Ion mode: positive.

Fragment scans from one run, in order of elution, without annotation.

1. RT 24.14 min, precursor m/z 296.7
114.2 (30), 126.7 (40), 132.9 (33), 156.0 (31), 169.8 (143), 197.0 (54), 233.0 (129), 243.1 (94), 261.1 (182), 278.3 (236), 279.1 (999), 280.0 (80)

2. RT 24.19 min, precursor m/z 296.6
110.8 (73), 134.9 (39), 146.9 (35), 156.0 (55), 210.5 (32), 243.1 (104), 261.1 (226), 278.3 (149), 279.1 (999)

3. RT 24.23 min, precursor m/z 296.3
97.4 (49), 141.0 (31), 142.2 (67), 169.0 (35), 169.9 (78), 184.3 (46), 209.8 (63), 232.8 (39), 243.0 (61), 261.1 (88), 277.3 (50), 278.2 (180), 279.1 (999), 296.3 (122)

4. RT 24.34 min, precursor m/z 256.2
88.0 (149), 102.0 (113), 116.1 (99), 124.8 (42), 130.0 (55), 137.1 (50), 144.2 (34), 149.2 (34), 152.9 (41), 172.1 (54), 206.6 (33), 227.8 (30), 254.5 (41), 256.2 (999)

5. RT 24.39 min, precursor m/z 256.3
86.1 (40), 88.0 (174), 96.7 (20), 101.9 (182), 111.0 (26), 116.2 (77), 136.9 (62), 158.0 (27), 170.9 (19), 200.4 (82), 212.6 (81), 214.4 (25), 253.5 (30), 256.2 (999)

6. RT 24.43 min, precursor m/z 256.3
83.0 (51), 88.0 (410), 102.0 (188), 116.0 (113), 121.1 (53), 126.3 (49), 130.2 (51), 136.9 (44), 148.9 (55), 162.8 (40), 172.1 (34), 185.9 (85), 225.4 (31), 256.2 (999)

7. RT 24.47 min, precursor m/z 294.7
109.9 (110), 162.9 (145), 176.0 (160), 178.8 (132), 182.0 (507), 187.1 (124), 229.2 (70), 235.5 (90), 247.1 (207), 249.0 (100), 259.1 (276), 276.7 (999), 278.0 (95), 294.3 (779)

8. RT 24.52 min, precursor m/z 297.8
101.6 (82), 148.8 (87), 152.8 (82), 171.0 (104), 185.2 (97), 198.8 (134), 235.6 (107), 245.1 (187), 253.1 (141), 262.2 (160), 263.0 (149), 279.0 (141), 280.1 (999), 281.1 (318)

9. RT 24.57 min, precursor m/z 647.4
206.8 (70), 220.2 (69), 222.9 (87), 236.8 (179), 328.3 (98), 351.8 (105), 367.2 (48), 391.2 (198), 420.2 (185), 432.9 (132), 476.5 (63), 534.9 (184), 545.0 (91), 647.4 (999)

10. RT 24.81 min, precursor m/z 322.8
160.1 (121), 209.8 (111), 248.7 (117), 264.9 (349), 275.8 (313), 283.6 (999), 286.9 (129), 288.0 (129), 300.9 (260), 301.8 (223), 302.4 (119), 305.0 (514), 306.2 (291), 322.5 (759)

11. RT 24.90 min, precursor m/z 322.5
156.3 (305), 196.1 (383), 214.7 (639), 243.2 (304), 249.0 (403), 258.9 (218), 277.0 (328), 278.1 (519), 287.2 (248), 298.6 (394), 304.2 (415), 304.9 (999), 306.3 (300), 322.1 (418)

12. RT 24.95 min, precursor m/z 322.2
165.8 (824), 187.6 (837), 195.0 (653), 207.5 (930), 219.9 (365), 224.3 (610), 229.5 (827), 250.4 (422), 252.8 (370), 273.9 (880), 274.8 (823), 279.2 (505), 304.1 (999), 305.5 (368)

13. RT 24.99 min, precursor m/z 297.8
120.6 (163), 157.9 (224), 181.0 (146), 195.1 (31), 209.0 (74), 214.1 (299), 236.9 (260), 244.1 (47), 245.2 (64), 279.7 (999), 280.6 (91), 281.9 (72)

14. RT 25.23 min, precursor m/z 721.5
327.3 (19), 395.3 (16), 396.4 (47), 397.2 (325), 437.3 (44), 702.6 (18), 703.3 (32), 721.6 (999)

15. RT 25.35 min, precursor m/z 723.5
346.9 (267), 396.9 (877), 398.0 (732), 398.6 (73), 437.4 (311), 444.1 (533), 623.1 (108), 723.5 (999)

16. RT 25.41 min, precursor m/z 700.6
385.3 (435), 553.1 (181), 643.7 (400), 649.3 (397), 660.1 (65), 667.5 (452), 671.4 (59), 679.0 (289), 697.8 (73), 700.5 (999)

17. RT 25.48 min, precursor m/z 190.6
67.0 (252), 93.1 (283), 95.1 (408), 108.9 (448), 120.9 (811), 129.0 (358), 131.1 (440), 134.9 (999), 144.7 (433), 146.9 (252), 149.1 (815), 161.8 (607), 162.8 (367), 173.0 (497)

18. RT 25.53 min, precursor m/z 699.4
268.6 (105), 356.8 (382), 375.1 (77), 429.0 (807), 681.0 (999), 681.8 (446)

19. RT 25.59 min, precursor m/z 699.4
269.0 (126), 356.9 (295), 429.1 (999), 612.2 (323), 680.9 (341), 681.6 (201), 699.6 (444)

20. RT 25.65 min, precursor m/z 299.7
109.9 (114), 122.8 (272), 125.3 (501), 141.9 (139), 187.3 (204), 210.8 (361), 217.1 (310), 230.9 (878), 240.1 (497), 253.9 (178), 265.4 (130), 281.0 (369), 282.2 (619), 283.3 (999)
